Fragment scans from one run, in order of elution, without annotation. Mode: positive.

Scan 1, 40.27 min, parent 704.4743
strong (>30%): 644.2712 645.2281
medium (5-30%): 561.2108 644.4164
weak (<5%): 562.1983

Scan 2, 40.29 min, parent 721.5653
strong (>30%): 661.2300
medium (5-30%): 662.2045 644.2335 578.1569 704.3074 660.2040 703.2539
weak (<5%): 646.9926 375.2535 689.2848 717.4631 702.9769 582.3983 712.8516 713.9308

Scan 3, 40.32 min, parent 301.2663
strong (>30%): 244.9945
medium (5-30%): 255.0855 246.0541

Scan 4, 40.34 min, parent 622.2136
strong (>30%): 586.2563 604.2414 394.0974
medium (5-30%): 498.1758 412.1172 290.0461 482.2065 273.9969 521.2216 330.1952 568.1814 500.2645 273.0386 496.2169 440.1102 503.2139 586.4326 344.1122 464.1567 393.0832 294.1619 272.0264 312.0927 510.1766 568.3688 395.0753
weak (<5%): 381.1966 540.2620

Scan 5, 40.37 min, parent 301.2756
strong (>30%): 245.0351
medium (5-30%): 245.9920

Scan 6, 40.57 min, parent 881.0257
strong (>30%): 295.2108 803.5276
medium (5-30%): 643.2734 289.2404 799.8641
weak (<5%): 325.8958 667.4226

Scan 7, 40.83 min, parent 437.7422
strong (>30%): 409.6733 301.1047 421.3394 381.0716 409.1934 302.2110
medium (5-30%): 206.0547 354.3074 278.8982 301.1978 364.1476 357.3434 427.0171 281.0235 392.2102 375.2102 420.1725 396.1165 391.0868 351.2100
weak (<5%): 255.1796 310.7720 395.2078

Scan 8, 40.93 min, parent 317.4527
strong (>30%): 275.1168 247.1172
medium (5-30%): 256.2687

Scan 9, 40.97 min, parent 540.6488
strong (>30%): 345.1534 524.4918 402.1481 439.6798 271.3285 495.3980 509.5236 373.0363 300.0863 299.2595 473.0300 480.2498 327.2204 341.0232 317.2205 494.2729 313.0237
medium (5-30%): 355.0550 464.0915 458.2109 373.2833 505.6171 345.3600 283.1481 359.1426 441.3065 517.2754 507.6208

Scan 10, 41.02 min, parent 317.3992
strong (>30%): 261.0846 302.8983 301.0544 261.2623 301.9916
medium (5-30%): 299.1158 263.1786

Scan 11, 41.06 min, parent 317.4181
strong (>30%): 273.0434 271.1791 270.1165 280.1797
medium (5-30%): 299.2083 259.1435

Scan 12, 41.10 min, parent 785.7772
strong (>30%): 707.4653 751.3035 737.9930 767.3417 747.3749 750.0555 763.9615 661.3688 392.0547 506.2107 693.3252 664.2427 707.2196 753.1697 741.4321 365.9603 714.0285 745.0248 705.1807 343.3047 601.5233 576.2469 291.1167 701.3059 752.2782
medium (5-30%): 426.2728 620.0251 359.2417

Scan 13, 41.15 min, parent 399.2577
strong (>30%): 299.1528 294.0858
medium (5-30%): 257.9918 296.1750 268.0960 271.9612 363.1490 381.2799 270.1480 314.1484 350.0851 267.0232 339.1791 233.1483
weak (<5%): 329.9291 217.0113 200.0515 370.1453 327.9927 247.2102 341.1458

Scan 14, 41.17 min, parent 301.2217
strong (>30%): 245.0232 245.9928
medium (5-30%): 282.2109

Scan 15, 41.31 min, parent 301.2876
strong (>30%): 245.0907

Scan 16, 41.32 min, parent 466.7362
strong (>30%): 242.2468 270.2858
medium (5-30%): 271.2726 298.3402 243.2861 214.2352
weak (<5%): 268.2555 240.2830 299.2913 284.1707

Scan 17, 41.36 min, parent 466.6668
strong (>30%): 270.3051 242.2208
medium (5-30%): 243.2632 271.2902 214.2676 298.2595 299.2880
weak (<5%): 240.2308 265.1479 373.2423

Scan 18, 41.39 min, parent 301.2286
strong (>30%): 245.0939

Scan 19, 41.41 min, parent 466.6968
strong (>30%): 270.3013 242.2422
medium (5-30%): 298.3501 271.3014 243.2556 297.1386 214.2541
weak (<5%): 240.1927 450.5235 283.0842 299.3169 299.0268

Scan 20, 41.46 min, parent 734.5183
strong (>30%): 674.2864 675.2979
medium (5-30%): 642.2833 504.1373 676.2881 562.2137 616.2565 716.2778 702.2659 476.1839 505.1123 677.3061 703.2683
weak (<5%): 572.2150 353.9913 657.2691 656.2404 310.0386 532.1537 617.3085 460.1019 432.1408 624.1958 643.3235 648.2629 717.2851 462.1818 461.1458

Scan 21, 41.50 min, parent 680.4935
strong (>30%): 410.1091 392.1002 288.0604 620.2286
medium (5-30%): 602.2127 314.0687 301.0650 290.0253 584.2280 286.0628 394.1213 412.1212 498.1325 662.1827 382.0528 662.4519 364.0847 289.0302 393.1589 255.0638
weak (<5%): 283.0464 603.1359 434.1516 566.1477 306.0343 315.1719 496.1202 516.2089

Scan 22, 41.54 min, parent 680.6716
strong (>30%): 410.1089 288.0086 392.0953 314.0318 602.2190 620.2300
medium (5-30%): 301.0609 412.1290 364.1370 584.1883 290.0032 411.1699 286.0454 289.0523 393.0324 496.1621 498.1995 662.2872 315.0229 394.0664 313.2066 621.2736 283.0330 603.2195 452.2068 366.1033 321.9969
weak (<5%): 331.1989

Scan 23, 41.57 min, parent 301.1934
strong (>30%): 245.0444

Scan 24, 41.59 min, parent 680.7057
strong (>30%): 410.1113 392.1115 288.0058 620.2648 314.0797 602.2145 301.0455
medium (5-30%): 584.2363 411.1311 286.0009 394.1311 271.9911 393.1160 621.2570 283.0711 289.0710 412.1363 290.0569 662.2607 299.0012 375.1594 562.1356 442.1449 498.1909 274.0426 603.2539 350.0008
weak (<5%): 257.9930

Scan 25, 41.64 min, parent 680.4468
strong (>30%): 410.1228 392.0988 287.9999 301.0497
medium (5-30%): 620.2704 314.0480 602.2406 584.2249 290.0292 286.0151 662.2147 412.0933 382.1213 364.1602 498.0884 255.1314 394.0822 271.9868 621.2361 411.0829 406.1138 273.0059 258.0931 289.0188
weak (<5%): 283.0644 442.1151 537.4543 274.0726

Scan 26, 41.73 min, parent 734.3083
strong (>30%): 674.2740
medium (5-30%): 642.2758 675.2444 504.1712 562.2026 676.2194 716.2888 702.2872 656.2427 476.1807 674.4871 616.2512 588.2532 572.2510 624.2646 354.0497
weak (<5%): 505.1461 643.3115 414.1223 657.2604 617.2993 600.2671 644.2388 432.0831 554.2195 677.2733 460.1592 580.2614

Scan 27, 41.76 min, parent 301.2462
strong (>30%): 245.0479
medium (5-30%): 283.2103
weak (<5%): 282.9297

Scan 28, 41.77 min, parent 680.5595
strong (>30%): 410.0836 392.1052 620.2363 301.0596 288.0349 314.0666
medium (5-30%): 602.2534 584.2374 364.0844 412.1389 286.0493 411.1163 290.0710 282.9279 498.1791 394.0643 662.2747 349.1447 393.1649 306.0584 272.0162 566.1964 313.1876 604.3550 274.0504
weak (<5%): 661.2964 556.1621 662.4777

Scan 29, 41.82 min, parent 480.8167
strong (>30%): 256.2595 270.3077
medium (5-30%): 284.3477 271.3016 257.2596 242.2573 285.2926
weak (<5%): 254.3040 298.3656 228.1696 464.2421 415.3059

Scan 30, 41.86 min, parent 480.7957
strong (>30%): 270.2927 256.2451
medium (5-30%): 284.2948 271.3359 242.2591 257.2937 298.3675
weak (<5%): 268.3252 299.3393 349.0239 472.8982 243.2220

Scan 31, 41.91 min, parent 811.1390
strong (>30%): 734.2772 720.2573 735.2880 777.3181 792.3555 778.2822 448.2420
medium (5-30%): 753.2847 480.3672 420.2404 661.4299 721.2764 799.1521 667.1951 752.1942 375.2709 460.1171 779.4005 281.1485 734.5365 775.0898 733.1812 788.5855 449.2421 794.2877 792.7148 309.0661 679.9962

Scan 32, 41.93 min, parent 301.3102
strong (>30%): 244.9997

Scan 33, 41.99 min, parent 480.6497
strong (>30%): 270.2705 256.2822
medium (5-30%): 257.2772 242.2871 298.3253 228.2428 271.2693
weak (<5%): 301.2266 268.2209 243.2945

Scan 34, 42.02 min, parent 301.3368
strong (>30%): 245.0406

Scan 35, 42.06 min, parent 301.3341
strong (>30%): 245.0472

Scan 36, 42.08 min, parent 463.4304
strong (>30%): 337.1398 377.1666
medium (5-30%): 215.0404 338.0657 243.1107
weak (<5%): 378.1535 454.8105 337.4004 446.7735

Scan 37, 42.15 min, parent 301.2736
strong (>30%): 296.9926 245.1139

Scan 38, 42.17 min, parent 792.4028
strong (>30%): 734.2987 702.2939 735.2770 760.3206
medium (5-30%): 703.2855 774.2969 742.3019 775.2941 734.4961 642.3168 761.2831 676.2968 668.2741
weak (<5%): 704.3641 736.3030 682.2746 643.2680 675.3315 743.2492 674.2739 748.3264 685.3369 732.4331 717.2520 700.2713 649.3400 520.1573 491.3284

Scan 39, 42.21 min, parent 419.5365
strong (>30%): 293.0998
medium (5-30%): 349.1415 294.0820 333.1105
weak (<5%): 275.0542 293.3433 350.1140 358.7108 361.9291 334.0234

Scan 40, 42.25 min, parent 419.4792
strong (>30%): 293.0964
medium (5-30%): 349.2043 294.0023 334.1094 332.9894 333.2084 365.2426
weak (<5%): 350.3041 294.1604 292.0162 205.0861 221.0538 262.1478 279.0762 307.8670 245.0541 216.9919

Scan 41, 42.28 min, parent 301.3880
strong (>30%): 245.0630
medium (5-30%): 283.2417

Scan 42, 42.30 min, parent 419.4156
strong (>30%): 293.1083 349.2145
medium (5-30%): 294.1386 333.1128
weak (<5%): 292.1474 300.2421 350.1805 252.0863 370.1171 390.2261 291.8516 277.2018 275.1172 347.2417 363.9625

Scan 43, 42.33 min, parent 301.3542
strong (>30%): 245.0282
weak (<5%): 245.2641

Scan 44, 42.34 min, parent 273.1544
strong (>30%): 219.0852

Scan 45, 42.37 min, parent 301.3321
strong (>30%): 245.1074
medium (5-30%): 231.0547 283.3674 264.2717

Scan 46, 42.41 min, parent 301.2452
strong (>30%): 245.0175 246.1168

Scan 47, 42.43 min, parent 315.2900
strong (>30%): 258.9640 245.0068 259.1957
medium (5-30%): 286.0851

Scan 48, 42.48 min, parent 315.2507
strong (>30%): 245.0840 254.0858 296.2738 259.1429
medium (5-30%): 297.1171 213.0841 302.1480 272.0205

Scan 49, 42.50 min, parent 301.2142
strong (>30%): 245.0899 283.1396

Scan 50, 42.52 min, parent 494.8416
strong (>30%): 270.3129
medium (5-30%): 298.3302 242.2428 271.3047
weak (<5%): 268.2472 299.3460

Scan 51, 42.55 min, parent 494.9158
strong (>30%): 270.3005
medium (5-30%): 298.3627 242.2718 271.2875
weak (<5%): 268.3238 299.3354

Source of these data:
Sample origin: Salinispora
Acquired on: amaZon X
Preparation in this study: Crude extracts of Salinispora cultures analysed by LC-MS/MS in positive mode on an amaZon X ion-trap instrument.
Material: crude extract of culture
Method: positive mode, amaZon X ion trap
Study: Salinispora species from Brazil
